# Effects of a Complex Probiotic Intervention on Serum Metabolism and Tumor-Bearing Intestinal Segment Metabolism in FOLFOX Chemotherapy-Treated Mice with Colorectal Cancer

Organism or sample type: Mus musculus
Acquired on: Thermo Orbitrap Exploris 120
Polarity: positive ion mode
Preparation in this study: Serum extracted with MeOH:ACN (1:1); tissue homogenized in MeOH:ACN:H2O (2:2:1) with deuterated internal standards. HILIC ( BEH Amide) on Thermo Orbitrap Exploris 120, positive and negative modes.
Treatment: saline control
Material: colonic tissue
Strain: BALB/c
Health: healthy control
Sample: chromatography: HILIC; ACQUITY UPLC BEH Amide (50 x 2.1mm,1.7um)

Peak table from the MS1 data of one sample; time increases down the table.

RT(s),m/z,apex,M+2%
152,264.126,1.0e6,-
152,223.108,9.9e5,-
152,146.060,9.7e5,-
152,256.117,7.8e5,-
152,290.196,7.4e5,-
152,192.065,6.8e5,-
152,214.092,6.3e5,-
152,304.044,5.9e5,-
152,460.426,5.4e5,-
152,345.188,5.2e5,-
152,191.081,4.4e5,-
152,230.922,3.7e5,-
152,390.933,3.6e5,-
152,271.096,3.3e5,-
152,221.095,3.2e5,-
152,252.102,3.2e5,-
152,258.137,3.1e5,-
152,230.070,3.1e5,-
152,297.062,3.0e5,-
152,266.088,2.8e5,-
152,376.269,2.7e5,-
152,374.959,2.7e5,-
152,236.124,2.6e5,-
152,368.096,2.5e5,-
152,248.043,2.5e5,-
152,308.074,1.8e5,-
152,322.106,2.1e6,-
152,242.100,1.8e6,-
152,142.134,1.7e6,-
152,202.107,1.2e6,-
152,382.379,9.3e5,-
152,430.266,6.7e5,-
152,125.107,6.0e5,-
152,184.097,4.6e5,-
152,203.150,4.6e5,-
152,144.113,4.2e5,-
152,231.091,4.2e5,-
152,274.212,3.5e5,-
152,98.975,3.0e5,-
152,227.042,2.8e5,-
152,446.259,2.4e5,-
152,395.255,2.3e5,-
152,202.118,2.1e5,-
152,302.110,2.1e5,-
152,174.055,1.8e5,-
152,330.059,1.8e5,-
153,432.395,1.6e6,-
153,199.001,7.2e5,-
154,144.102,1.9e6,-
154,349.233,1.4e6,-
154,247.176,1.2e6,-
154,280.129,6.4e5,-
154,534.312,2.0e5,-
154,216.054,2.1e6,-
154,200.077,1.9e6,-
154,141.071,7.8e5,-
154,130.086,5.7e5,-
155,105.104,3.1e6,-
155,222.183,1.1e6,-
155,247.202,8.6e5,-
155,241.103,4.1e5,-
156,1056.283,2.6e5,-
156,423.287,8.9e5,-
157,339.059,2.9e5,-
157,208.204,1.9e5,-
158,214.092,4.8e5,-
158,470.153,3.4e5,-
158,342.170,3.3e5,-
158,243.183,1.3e6,39
158,394.114,6.1e5,-
158,205.044,6.0e5,-
158,307.122,2.3e5,-
158,296.218,2.2e5,-
158,378.137,2.1e5,-
159,104.117,8.3e5,-
159,236.074,5.1e5,-
159,665.305,3.5e5,-
159,221.018,2.7e5,-
159,277.101,2.2e5,-
159,252.049,2.0e5,-
159,222.055,2.0e5,-
160,328.152,7.4e5,-
160,223.084,6.2e5,-
160,397.271,5.8e5,-
160,303.145,3.1e5,-
160,424.290,2.6e5,-
160,293.079,2.0e5,-
160,148.114,1.3e6,-
160,206.077,3.1e5,-
160,158.067,2.9e5,-
160,384.395,2.1e5,-
160,334.052,2.0e5,-
160,526.431,2.0e5,-
160,399.272,1.9e5,-
161,179.005,1.2e6,-
161,89.035,9.7e5,-
161,262.981,2.6e5,-
161,143.035,2.2e5,-
161,265.052,1.9e5,-
161,281.029,1.8e5,-
